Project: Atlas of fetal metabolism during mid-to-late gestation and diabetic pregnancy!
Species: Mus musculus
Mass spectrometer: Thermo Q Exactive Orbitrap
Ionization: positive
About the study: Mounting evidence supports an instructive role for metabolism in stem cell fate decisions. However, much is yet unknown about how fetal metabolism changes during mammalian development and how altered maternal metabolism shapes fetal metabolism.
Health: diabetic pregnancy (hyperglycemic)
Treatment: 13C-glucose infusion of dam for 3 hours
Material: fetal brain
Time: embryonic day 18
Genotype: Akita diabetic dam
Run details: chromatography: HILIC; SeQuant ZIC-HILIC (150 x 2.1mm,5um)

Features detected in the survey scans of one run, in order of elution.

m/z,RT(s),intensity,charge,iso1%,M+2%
219.047,1381,1.6e4,-,-,-
144.138,1381,1.6e4,-,-,-
396.914,1381,1.5e4,-,-,-
166.086,1381,1.5e4,-,-,-
433.355,1381,1.5e4,-,-,-
156.138,1381,1.5e4,-,-,-
226.122,1381,1.4e4,-,-,-
154.122,1381,1.1e4,-,-,-
166.122,1381,1.1e4,-,-,-
247.179,1381,1.0e4,-,-,-
168.138,1381,8.5e3,-,-,-
169.133,1384,6.6e4,-,-,-
236.200,1384,2.6e4,-,-,-
250.987,1384,1.8e4,-,-,-
162.091,1384,1.6e4,-,-,-
245.200,1384,1.3e4,-,-,-
250.191,1384,8.6e3,-,-,-
179.117,1384,8.5e3,-,-,-
125.107,1384,7.5e3,-,-,-
220.132,1388,1.1e5,1,14,-
202.122,1388,8.9e4,-,-,-
132.076,1388,2.4e4,-,-,-
391.959,1388,1.7e4,-,-,-
195.185,1388,1.6e4,-,-,-
139.123,1388,9.7e3,-,-,-
614.569,1388,8.1e3,-,-,-
150.091,1388,8.1e3,-,-,-
208.934,1388,7.3e3,-,-,-
218.211,1391,6.8e4,1,13,-
158.096,1391,2.2e4,-,-,-
147.076,1391,2.0e4,-,-,-
308.090,1391,1.9e4,-,-,-
226.158,1391,1.6e4,-,-,-
144.080,1391,1.5e4,-,-,-
195.112,1391,1.1e4,-,-,-
219.148,1391,8.5e3,-,-,-
313.320,1391,8.3e3,-,-,-
285.289,1391,6.3e3,-,-,-
240.047,1391,5.5e3,-,-,-
122.060,1395,5.6e4,-,-,-
184.169,1395,1.8e4,-,-,-
138.066,1395,1.6e4,-,-,-
198.055,1398,7.0e3,-,-,-
300.927,1398,4.6e3,-,-,-
147.055,1402,6.4e3,-,-,-
390.962,1406,4.2e3,-,-,-
171.104,1406,3.7e3,-,-,-
134.044,1406,3.5e3,-,-,-
178.986,1409,4.0e4,-,-,-
216.978,1409,4.0e3,-,-,-
343.204,1409,3.6e3,-,-,-
151.032,1413,6.3e3,-,-,-
202.963,1413,6.1e3,-,-,-
298.346,1413,5.5e3,-,-,-
371.028,1413,4.3e3,-,-,-
207.017,1416,1.1e4,-,-,-
169.001,1416,1.0e4,-,-,-
186.952,1416,1.0e4,-,-,-
270.314,1416,7.9e3,-,-,-
170.081,1416,3.7e3,-,-,-
166.966,1416,3.7e3,-,-,-
164.970,1420,9.0e3,-,-,-
194.005,1420,5.6e3,-,-,-
138.091,1420,3.9e3,-,-,-
495.932,1420,3.8e3,-,-,-
181.996,1424,9.5e3,-,-,-
87.044,1424,3.7e3,-,-,-
242.283,1427,2.2e4,1,17,-
198.008,1427,5.1e3,-,-,-
170.997,1427,4.4e3,-,-,-
126.022,1427,3.6e3,-,-,-
154.990,1431,1.1e4,-,-,-
500.888,1431,3.7e3,-,-,-
170.154,1431,3.7e3,-,-,-
180.981,1434,1.5e4,-,-,-
196.012,1434,1.3e4,-,-,-
210.028,1434,1.1e4,-,-,-
295.971,1434,6.5e3,-,-,-
193.001,1438,7.7e4,-,-,-
194.997,1438,2.9e4,-,-,-
214.252,1438,1.9e4,-,-,-
200.967,1438,1.6e4,-,-,-
183.992,1438,4.2e3,-,-,-
347.195,1438,3.6e3,-,-,-
212.024,1442,5.5e3,-,-,-
209.012,1442,3.8e3,-,-,-
212.073,1449,7.6e3,-,-,-
244.262,1453,4.8e3,-,-,-
212.058,1456,1.1e4,-,-,-
163.075,1456,3.7e3,-,-,-
171.088,1467,5.4e3,-,-,-
196.994,1467,4.4e3,-,-,-
241.144,1467,3.9e3,-,-,-
294.132,1467,3.8e3,-,-,-
220.177,1471,5.1e3,-,-,-
230.130,1474,5.1e3,-,-,-
268.189,1474,3.8e3,-,-,-
194.153,1478,1.0e4,-,-,-
208.127,1478,3.9e3,-,-,-
229.126,1485,4.3e3,-,-,-
135.080,1485,4.3e3,-,-,-
171.120,1489,5.9e3,-,-,-
136.105,1489,3.7e3,-,-,-
316.283,1496,3.9e3,-,-,-
258.278,1500,6.1e3,-,-,-
209.194,1500,3.9e3,-,-,-
199.096,1500,3.8e3,-,-,-
171.171,1503,9.0e3,-,-,-
209.153,1503,4.2e3,-,-,-
253.147,1503,3.7e3,-,-,-
218.211,1507,3.8e3,-,-,-
171.105,1511,4.3e3,-,-,-
215.138,1511,3.8e3,-,-,-
212.177,1514,3.8e4,-,-,-
171.120,1514,7.1e3,-,-,-
240.135,1514,4.0e3,-,-,-
205.143,1514,3.8e3,-,-,-
119.085,1514,3.8e3,-,-,-
241.215,1518,4.7e3,-,-,-
327.076,1518,4.4e3,-,-,-
226.121,1518,4.3e3,-,-,-
247.226,1521,4.2e3,-,-,-
230.247,1525,5.5e4,1,14,-
212.062,1525,3.1e4,-,-,-
409.243,1525,6.9e3,-,-,-
138.091,1525,4.4e3,-,-,-
538.010,1525,3.6e3,-,-,-
159.149,1529,7.4e3,-,-,-
167.081,1529,4.4e3,-,-,-
385.145,1529,4.1e3,-,-,-
242.174,1529,4.0e3,-,-,-
157.133,1529,4.0e3,-,-,-
333.188,1529,3.7e3,-,-,-
152.070,1529,3.5e3,-,-,-
81.017,1532,3.9e3,-,-,-
167.147,1532,3.9e3,-,-,-
341.217,1536,4.8e3,-,-,-
150.076,1536,4.0e3,-,-,-
170.081,1536,3.8e3,-,-,-
304.299,1540,1.4e4,-,-,-
251.126,1540,5.3e3,-,-,-
218.109,1540,4.5e3,-,-,-
299.159,1540,4.4e3,-,-,-
141.102,1540,4.2e3,-,-,-
225.184,1540,3.8e3,-,-,-
202.122,1540,3.7e3,-,-,-
171.120,1543,7.2e3,-,-,-
171.055,1543,5.6e3,-,-,-
215.157,1543,4.6e3,-,-,-
324.143,1543,4.3e3,-,-,-
326.206,1543,4.1e3,-,-,-
285.179,1543,4.0e3,-,-,-
179.106,1543,4.0e3,-,-,-
180.112,1543,3.8e3,-,-,-
201.148,1547,4.5e3,-,-,-
287.220,1547,4.2e3,-,-,-
146.117,1547,4.1e3,-,-,-
239.236,1550,5.2e3,-,-,-
202.216,1554,2.2e4,-,-,-
164.136,1554,3.5e3,-,-,-
194.128,1558,4.5e3,-,-,-
174.148,1558,3.8e3,-,-,-
294.132,1561,4.1e3,-,-,-
226.159,1561,3.7e3,-,-,-
161.117,1565,4.5e3,-,-,-
212.011,1568,3.6e4,-,-,-
228.268,1568,8.1e3,-,-,-
490.978,1568,5.4e3,-,-,-
196.117,1568,4.7e3,-,-,-
230.130,1568,4.2e3,-,-,-
104.082,1572,4.9e3,-,-,-
211.143,1572,4.4e3,-,-,-
268.153,1575,4.3e3,-,-,-
199.096,1575,3.9e3,-,-,-
143.070,1575,3.8e3,-,-,-
212.114,1579,9.4e3,-,-,-
171.122,1579,6.4e3,-,-,-
231.158,1579,4.2e3,-,-,-
297.241,1579,3.6e3,-,-,-
212.062,1582,3.6e4,-,-,-
157.133,1582,4.5e3,-,-,-
134.081,1582,4.4e3,-,-,-
333.188,1582,3.7e3,-,-,-
327.076,1586,5.4e3,-,-,-
213.195,1586,4.5e3,-,-,-
225.184,1586,3.8e3,-,-,-
212.117,1589,6.5e3,-,-,-
112.050,1589,3.7e3,-,-,-
153.050,1593,4.7e3,-,-,-
319.165,1593,4.3e3,-,-,-
410.182,1593,4.1e3,-,-,-
200.236,1596,7.1e3,-,-,-
229.126,1596,4.7e3,-,-,-
212.068,1596,4.5e3,-,-,-
245.210,1596,4.3e3,-,-,-
201.148,1596,4.0e3,-,-,-
158.190,1600,3.2e4,-,-,-
171.173,1600,1.2e4,-,-,-
385.145,1600,3.9e3,-,-,-
171.120,1603,7.2e3,-,-,-
